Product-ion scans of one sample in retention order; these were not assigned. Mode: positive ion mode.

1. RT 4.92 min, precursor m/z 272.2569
(255.194,62)
(254.193,63)
(253.218,56)
(253.185,77)
(248.823,23)
(233.075,38)
(229.993,89)
(219.137,69)
(219.097,56)
(205.036,72)
(185.080,63)
(149.135,65)
(145.104,15)
(104.076,100)

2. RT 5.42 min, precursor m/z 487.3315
(485.315,87)
(485.254,100)
(471.281,51)
(421.268,55)
(360.267,54)
(357.687,67)
(321.205,50)
(271.220,48)
(254.175,48)
(227.174,52)
(227.132,50)
(206.130,81)
(185.129,53)
(185.081,51)
(173.074,79)
(141.091,74)
(95.050,70)
(91.054,63)

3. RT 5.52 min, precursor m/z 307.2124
(307.211,100)
(305.210,28)
(304.127,12)
(291.194,23)
(289.220,10)
(281.228,10)
(277.216,10)
(239.110,27)
(195.067,12)
(177.130,12)
(177.095,11)
(172.014,12)
(171.126,20)
(171.011,20)
(123.080,13)
(115.053,10)
(105.069,11)
(99.040,20)

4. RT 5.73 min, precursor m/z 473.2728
(473.276,19)
(471.364,4)
(471.229,5)
(462.297,5)
(455.354,6)
(454.346,14)
(453.340,4)
(281.138,3)
(245.148,4)
(237.150,12)
(236.150,100)
(219.088,4)
(213.030,4)
(174.134,4)
(173.093,5)
(163.009,4)
(162.109,5)
(139.109,4)

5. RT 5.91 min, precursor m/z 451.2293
(449.310,11)
(449.254,17)
(428.148,19)
(427.145,100)
(409.135,51)
(350.185,12)
(349.195,15)
(348.192,31)
(347.186,100)
(335.223,13)
(329.171,20)
(319.186,12)
(303.163,11)
(257.118,10)
(249.151,11)
(201.158,10)
(165.086,11)
(151.080,11)

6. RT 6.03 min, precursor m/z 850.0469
(850.045,34)
(810.014,3)
(808.995,20)
(808.001,100)
(675.984,12)
(563.961,3)
(543.952,4)
(523.955,3)
(503.960,4)
(452.940,4)
(451.960,4)
(431.951,5)
(298.939,4)
(257.942,4)
(225.123,3)
(209.081,3)
(184.070,5)
(177.118,3)

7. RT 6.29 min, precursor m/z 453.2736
(453.270,54)
(451.364,10)
(435.281,5)
(413.070,5)
(235.132,4)
(229.199,6)
(228.202,16)
(227.199,100)
(221.137,6)
(196.079,4)
(187.112,4)
(177.113,9)
(167.069,5)
(157.088,5)
(133.086,7)
(105.069,4)
(95.084,4)
(87.045,4)

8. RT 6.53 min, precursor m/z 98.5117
(90.950,60)
(87.005,100)
(77.997,72)

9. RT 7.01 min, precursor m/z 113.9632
(113.963,100)
(97.969,14)

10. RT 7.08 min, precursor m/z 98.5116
(90.946,88)
(89.871,26)
(87.004,87)
(81.936,100)

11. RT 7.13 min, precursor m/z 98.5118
(96.008,71)
(90.946,100)
(89.005,16)
(87.005,64)
(82.998,66)

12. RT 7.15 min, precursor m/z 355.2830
(355.279,100)
(353.303,15)
(353.272,13)
(337.312,14)
(333.302,10)
(333.072,10)
(332.303,9)
(313.302,10)
(309.217,11)
(291.170,16)
(279.170,10)
(259.085,9)
(246.226,15)
(245.223,30)
(147.121,15)
(99.062,13)
(83.051,13)
(79.020,11)

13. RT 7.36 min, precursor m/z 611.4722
(609.419,62)
(608.337,45)
(577.347,35)
(415.249,63)
(345.245,45)
(335.252,34)
(335.163,36)
(333.238,75)
(333.173,40)
(329.297,53)
(291.154,46)
(221.146,47)
(217.161,35)
(197.224,55)
(177.112,69)
(142.169,36)
(134.092,34)
(133.084,100)

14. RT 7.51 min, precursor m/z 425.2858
(425.285,100)
(423.355,7)
(423.309,18)
(407.301,4)
(363.252,3)
(341.169,6)
(335.185,3)
(295.164,3)
(283.262,12)
(199.155,3)
(179.064,3)
(175.093,3)
(145.104,4)
(109.101,6)
(101.073,5)
(99.122,3)
(99.047,4)
(95.084,12)

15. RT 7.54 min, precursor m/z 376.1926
(354.176,14)
(353.176,100)
(352.171,8)
(337.170,14)
(335.161,12)
(333.146,11)
(275.079,8)
(241.056,7)
(239.239,8)
(222.037,8)
(217.073,7)
(207.094,8)
(207.021,7)
(193.066,7)
(165.037,7)
(124.967,9)
(123.043,9)
(95.086,8)

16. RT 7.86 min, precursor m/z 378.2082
(376.328,8)
(356.198,13)
(355.192,100)
(353.216,5)
(353.173,7)
(338.007,6)
(335.160,9)
(283.108,5)
(278.908,5)
(238.192,6)
(215.034,7)
(207.083,5)
(201.083,7)
(183.133,5)
(163.022,5)
(149.139,6)
(113.062,8)
(110.106,6)

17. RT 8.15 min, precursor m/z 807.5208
(807.521,100)
(805.558,17)
(805.497,25)
(804.563,6)
(804.488,5)
(803.532,6)
(748.524,23)
(747.514,32)
(651.456,5)
(617.482,5)
(505.381,5)
(349.195,5)
(347.231,6)
(335.185,5)
(316.290,6)
(227.202,11)
(177.125,6)
(117.092,14)

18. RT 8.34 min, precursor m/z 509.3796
(509.380,100)
(507.359,30)
(352.245,7)
(301.221,5)
(252.130,7)
(235.181,5)
(193.122,5)
(183.139,5)
(175.129,16)
(175.093,6)
(173.150,7)
(173.124,6)
(137.102,6)
(117.089,12)
(115.110,15)
(95.084,5)
(95.050,5)
(89.058,7)

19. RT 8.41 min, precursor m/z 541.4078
(541.406,100)
(539.396,22)
(538.517,8)
(483.363,12)
(349.262,7)
(343.132,8)
(302.200,16)
(295.233,7)
(265.143,7)
(256.261,7)
(237.149,9)
(237.107,8)
(213.114,7)
(191.107,10)
(183.117,11)
(177.163,12)
(177.134,9)
(133.080,10)

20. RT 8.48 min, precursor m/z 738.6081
(738.613,27)
(736.566,6)
(736.503,7)
(736.434,8)
(735.559,5)
(735.504,5)
(735.459,7)
(722.576,9)
(721.576,16)
(505.396,5)
(434.361,8)
(433.355,16)
(361.294,11)
(341.149,5)
(289.236,34)
(236.133,5)
(146.127,6)
(145.122,100)

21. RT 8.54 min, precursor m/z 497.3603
(497.357,100)
(495.365,12)
(495.308,17)
(495.248,5)
(464.446,7)
(399.289,6)
(355.258,18)
(331.225,8)
(305.176,5)
(297.216,6)
(296.296,5)
(293.130,5)
(249.150,7)
(231.203,5)
(195.105,11)
(193.090,5)
(177.122,5)
(84.084,5)

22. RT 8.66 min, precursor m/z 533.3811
(533.380,100)
(531.411,4)
(531.360,3)
(530.375,2)
(445.337,2)
(429.441,2)
(411.281,2)
(317.208,2)
(298.273,2)
(292.190,3)
(281.272,2)
(268.275,2)
(260.242,2)
(249.107,2)
(193.086,2)
(186.086,2)
(174.107,2)
(169.191,3)

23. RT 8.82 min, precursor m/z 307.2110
(307.209,100)
(305.294,12)
(275.109,6)
(265.243,13)
(264.136,10)
(259.877,29)
(249.103,15)
(239.115,41)
(218.905,14)
(213.115,12)
(205.103,11)
(204.890,16)
(156.028,18)
(152.996,13)
(143.104,17)
(137.012,19)
(127.146,27)
(106.925,6)

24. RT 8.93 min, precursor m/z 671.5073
(671.508,100)
(669.486,11)
(669.437,3)
(621.446,4)
(607.389,3)
(429.276,6)
(412.364,3)
(386.320,3)
(361.035,4)
(291.220,6)
(291.190,3)
(255.160,3)
(253.200,3)
(212.117,3)
(203.125,5)
(185.099,3)
(153.053,3)
(99.083,9)

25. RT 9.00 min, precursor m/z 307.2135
(305.209,32)
(305.164,26)
(266.033,34)
(265.105,27)
(249.107,20)
(239.124,26)
(235.137,24)
(222.103,25)
(219.138,47)
(209.109,32)
(189.106,37)
(171.013,100)
(164.112,29)
(163.109,20)
(154.005,27)
(153.012,43)
(153.000,33)
(137.005,28)

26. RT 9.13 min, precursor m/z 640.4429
(640.449,100)
(638.476,9)
(637.960,9)
(637.515,5)
(603.389,5)
(447.298,4)
(405.327,4)
(357.201,4)
(301.216,4)
(243.174,5)
(231.197,10)
(213.108,5)
(175.136,7)
(173.158,11)
(173.117,4)
(117.094,5)
(115.112,11)
(115.074,5)

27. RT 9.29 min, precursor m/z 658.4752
(487.314,7)
(465.342,7)
(429.277,13)
(403.247,8)
(371.247,11)
(369.259,9)
(291.209,8)
(251.183,9)
(233.178,16)
(232.196,11)
(231.194,29)
(176.141,12)
(175.132,17)
(174.156,18)
(173.154,100)
(117.090,41)
(115.110,33)
(101.096,9)

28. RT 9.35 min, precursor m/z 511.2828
(511.276,17)
(509.321,9)
(509.264,6)
(489.837,8)
(479.284,7)
(406.332,8)
(300.313,6)
(265.259,7)
(245.782,10)
(237.101,7)
(226.177,8)
(177.162,7)
(177.117,9)
(144.933,9)
(142.938,100)
(124.094,9)
(112.083,7)
(109.064,6)

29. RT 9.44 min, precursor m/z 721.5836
(664.450,34)
(663.451,79)
(607.387,24)
(551.329,19)
(495.269,42)
(439.199,20)
(413.359,7)
(384.141,12)
(383.144,21)
(355.313,8)
(327.077,23)
(298.282,23)
(297.279,100)
(233.175,11)
(175.132,19)
(173.116,7)
(117.093,9)
(115.073,7)

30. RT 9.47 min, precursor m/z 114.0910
(114.092,100)
(100.796,5)

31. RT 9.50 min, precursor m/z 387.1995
(387.202,100)
(385.340,9)
(385.298,20)
(385.260,43)
(345.857,5)
(327.181,13)
(299.153,26)
(257.162,15)
(249.158,10)
(226.136,5)
(225.043,14)
(223.059,21)
(207.034,15)
(166.094,10)
(157.091,20)
(113.137,26)
(110.857,14)
(100.089,23)

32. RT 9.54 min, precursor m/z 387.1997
(385.297,100)
(385.257,85)
(385.226,39)
(385.187,70)
(355.088,39)
(341.183,32)
(327.215,24)
(325.191,32)
(295.165,25)
(287.138,31)
(271.151,38)
(226.078,30)
(223.055,23)
(196.107,33)
(181.113,44)
(169.042,58)
(167.048,33)
(123.042,61)

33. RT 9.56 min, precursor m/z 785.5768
(785.575,100)
(783.607,10)
(782.642,5)
(781.666,4)
(552.327,5)
(469.337,4)
(349.248,4)
(335.215,5)
(289.204,5)
(269.235,4)
(232.199,5)
(201.097,5)
(175.133,7)
(157.118,4)
(124.087,10)
(122.096,4)
(115.109,5)
(95.083,6)

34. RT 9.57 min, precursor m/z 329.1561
(329.154,100)
(284.158,29)
(229.116,18)
(218.200,16)
(212.130,14)
(198.085,18)
(195.106,14)
(191.174,17)
(188.100,17)
(183.060,33)
(176.118,18)
(167.113,19)
(165.048,13)
(151.067,20)
(123.080,21)
(118.084,13)
(113.060,17)
(85.064,16)

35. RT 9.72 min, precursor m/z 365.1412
(365.142,100)
(363.159,22)
(362.865,9)
(309.094,9)
(307.267,10)
(307.156,15)
(305.235,9)
(305.165,7)
(289.124,11)
(239.119,12)
(235.091,7)
(206.117,10)
(197.117,11)
(195.095,11)
(191.116,9)
(169.084,14)
(124.084,9)
(93.071,8)

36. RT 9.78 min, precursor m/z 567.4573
(567.462,100)
(565.578,16)
(564.452,4)
(339.730,4)
(311.313,10)
(310.306,14)
(307.309,4)
(283.278,3)
(282.278,8)
(267.225,5)
(267.150,5)
(249.070,4)
(215.127,4)
(193.018,3)
(181.120,3)
(164.918,13)
(158.091,3)
(157.123,4)

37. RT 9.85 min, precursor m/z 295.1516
(295.151,100)
(293.210,3)
(293.171,15)
(293.133,16)
(279.231,4)
(265.020,3)
(257.042,6)
(254.134,5)
(250.189,4)
(249.145,5)
(195.098,4)
(179.106,5)
(179.072,4)
(177.136,7)
(177.088,9)
(171.061,5)
(98.106,2)
(95.089,8)

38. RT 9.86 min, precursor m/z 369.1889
(369.189,100)
(367.301,14)
(367.210,28)
(367.172,15)
(355.061,16)
(350.244,11)
(328.151,13)
(326.965,11)
(293.138,13)
(243.086,12)
(237.108,26)
(223.093,21)
(181.080,14)
(179.100,13)
(177.089,19)
(168.100,11)
(123.046,15)
(121.066,16)

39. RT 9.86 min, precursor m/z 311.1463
(309.156,44)
(309.130,32)
(295.147,100)
(270.284,35)
(268.981,47)
(267.124,39)
(252.095,58)
(238.115,32)
(225.111,64)
(223.092,48)
(195.095,32)
(193.083,32)
(181.085,62)
(173.014,35)
(155.066,55)
(137.100,64)
(137.059,84)
(100.076,45)

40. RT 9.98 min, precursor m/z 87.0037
(87.004,81)
(79.000,100)

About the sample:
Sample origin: Homo sapiens
Acquired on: maXis
Preparation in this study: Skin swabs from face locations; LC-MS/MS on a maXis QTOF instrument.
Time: end of washout, week 4
Treatment: no cleanser (washout, water only)
Material: facial skin swab
Study: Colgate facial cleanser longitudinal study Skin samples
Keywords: Facial cleanser, skin, temporal
